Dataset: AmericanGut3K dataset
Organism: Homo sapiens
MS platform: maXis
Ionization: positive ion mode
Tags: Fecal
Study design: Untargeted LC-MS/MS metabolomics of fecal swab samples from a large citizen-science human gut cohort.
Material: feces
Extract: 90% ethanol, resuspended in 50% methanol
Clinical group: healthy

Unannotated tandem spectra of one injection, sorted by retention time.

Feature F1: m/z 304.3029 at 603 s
304.2989 999
302.2856 33
91.0537 65
80.0485 105

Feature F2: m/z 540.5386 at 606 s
540.5376 999
537.5306 114
523.5319 262
522.5233 582
504.5124 102
298.3241 61
284.2931 154
283.2845 101
282.2819 151
266.2894 99
256.2634 130
254.2935 64
109.1011 65
95.0848 86

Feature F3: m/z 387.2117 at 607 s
385.2834 443
385.2501 999
371.3841 379
343.0096 240
342.1927 721
341.1873 215
306.9988 405
287.0615 341
233.2198 228
151.1395 215
130.1027 443
111.1180 228

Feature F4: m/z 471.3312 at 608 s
471.3297 999
469.3328 50
469.1950 42
443.0431 81
380.4268 60
307.1027 42
251.0553 38
246.8015 35
241.2120 36
209.1863 98
208.2099 46
202.1719 40
171.1370 58
107.0823 38

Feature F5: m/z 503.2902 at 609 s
503.2831 999
501.4536 37
501.3439 126
501.2855 32
500.4271 31
458.2754 29
457.2805 129
457.2144 31
400.2460 43
399.2211 34
336.9878 46
244.1700 34
177.1168 34
165.0797 32

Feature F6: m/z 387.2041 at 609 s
385.3885 110
385.2996 422
385.2556 999
346.2689 85
345.6855 90
341.1890 201
299.2498 171
221.2275 171
206.2040 105
97.0645 105

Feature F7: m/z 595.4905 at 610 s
595.4897 999
593.6011 61
593.4678 70
592.4856 32
592.4044 43
561.5789 33
418.3679 34
339.3475 35
331.2565 36
311.2975 72
310.3078 56
154.1338 40
119.0822 39
118.0639 37

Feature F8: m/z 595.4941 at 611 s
595.4938 999
593.5876 64
593.4702 52
593.4390 37
592.5495 53
592.4999 31
592.3600 31
555.4692 35
534.3217 32
461.3627 28
315.1492 32
312.2370 26
245.0375 31
135.1168 29

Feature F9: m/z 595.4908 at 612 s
595.4885 999
593.5895 56
593.4744 240
593.3820 54
592.5635 95
591.9197 75
574.5207 77
545.3200 58
415.3702 60
327.2266 69
310.3174 77
228.2026 54
227.2074 52
87.0454 77

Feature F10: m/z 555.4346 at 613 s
555.4340 999
553.5403 103
553.3581 170
552.6267 100
534.5098 111
328.2301 142
327.2270 440
319.2121 124
273.1841 242
243.2184 106
170.1089 80
149.0950 85
114.1379 80
87.0474 100

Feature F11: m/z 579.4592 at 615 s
579.4609 999
576.4161 69
576.3659 92
573.9052 60
513.6691 94
510.5014 60
479.2977 58
409.3074 58
390.3731 64
307.1046 62
204.1422 106
201.1734 58
163.1154 62
87.0430 60

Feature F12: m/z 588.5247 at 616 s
588.5244 223
585.9937 179
571.4954 201
558.0013 212
527.3677 163
418.9955 201
327.3388 179
283.2652 999
255.2293 820
253.8501 174
239.2323 206
227.2010 771
193.1196 168
164.1555 152

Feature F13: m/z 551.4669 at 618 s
551.4662 999
536.5300 82
535.5355 111
534.5411 160
450.1203 82
437.1475 90
228.2039 79
227.1993 76
177.1721 105
175.1439 79
164.1027 79
144.0923 73
95.0882 125
87.0429 87

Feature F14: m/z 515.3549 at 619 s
515.3533 999
513.5204 40
513.4843 38
513.3909 102
513.3422 59
512.4459 58
427.2658 40
426.4148 43
412.2833 40
407.3636 38
266.2538 48
251.0386 40
151.0764 61
133.0848 63

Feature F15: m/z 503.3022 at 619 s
501.3511 999
500.3424 500
499.2270 310
458.2746 526
457.2795 958
455.2339 324
400.2443 297
399.2326 297
374.3041 297
371.4420 324
357.1872 540
301.3679 472
91.9819 337
88.0414 553

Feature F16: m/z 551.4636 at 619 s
551.4636 999
548.4779 76
536.5480 111
534.5459 94
392.2344 65
298.3506 71
297.2645 61
284.2976 76
281.3056 61
208.1375 75
175.1451 78
111.1148 59
99.0799 55
93.0704 55

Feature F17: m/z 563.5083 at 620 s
561.3887 154
561.3256 999
561.2590 62
560.3824 223
548.5405 81
546.4912 95
545.4880 80
283.2682 65
282.2784 89
263.2343 181
247.2405 67
245.2278 116
95.0874 68
85.0998 60

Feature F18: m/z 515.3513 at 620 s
515.3573 999
513.4036 126
513.3480 56
513.3060 92
512.4431 103
505.3605 72
495.4987 61
473.2342 72
469.3034 90
171.1411 61
157.0185 74
133.0909 67
98.9871 56
84.0424 83

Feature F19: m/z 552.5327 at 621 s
552.5394 999
550.6330 428
550.4677 89
536.5468 119
535.5341 214
534.5292 568
509.4031 58
311.2903 65
284.2962 275
279.2109 56
269.2722 77
268.2640 177
266.2823 224
118.0833 60

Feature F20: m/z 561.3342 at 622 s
559.5023 151
559.3843 999
515.3246 61
480.2173 66
457.2699 72
310.3068 131
301.2705 55
282.2775 136
263.2408 66
191.1775 71
173.0943 50
117.0988 76
98.9833 52
81.0690 71

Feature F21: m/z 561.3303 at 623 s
561.3263 839
559.5181 91
559.3822 999
533.5141 60
516.3210 53
515.3249 84
283.2583 72
282.2822 72
265.2650 57
263.2391 61
245.2271 50
197.1561 45
163.1477 53
139.1133 63

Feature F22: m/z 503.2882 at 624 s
503.2827 999
501.5152 60
501.4234 38
501.3370 185
500.3891 66
462.6529 39
459.2886 45
457.2781 139
435.9831 39
399.2345 98
357.1869 42
333.2026 39
255.2290 45
157.0672 38

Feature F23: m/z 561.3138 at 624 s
559.5170 377
559.3784 999
558.3757 80
545.4897 59
515.3231 59
487.3299 45
387.2083 61
310.3123 90
281.2452 53
265.2507 47
264.2399 50
263.2383 119
178.0874 46
141.1278 61

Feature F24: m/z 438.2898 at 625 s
436.3855 184
435.3282 52
424.3992 54
399.1877 56
279.0659 56
221.0126 45
199.0085 48
162.9914 85
139.0274 48
116.9960 82
98.9840 999
87.0444 41
85.1003 50
80.9755 61

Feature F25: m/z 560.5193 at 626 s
560.5222 999
516.3318 43
515.3163 118
484.9091 43
469.3120 44
468.3903 47
371.2452 58
233.1745 49
183.1416 53
175.1461 53
149.1347 46
135.1176 50
87.0456 55
81.0319 74
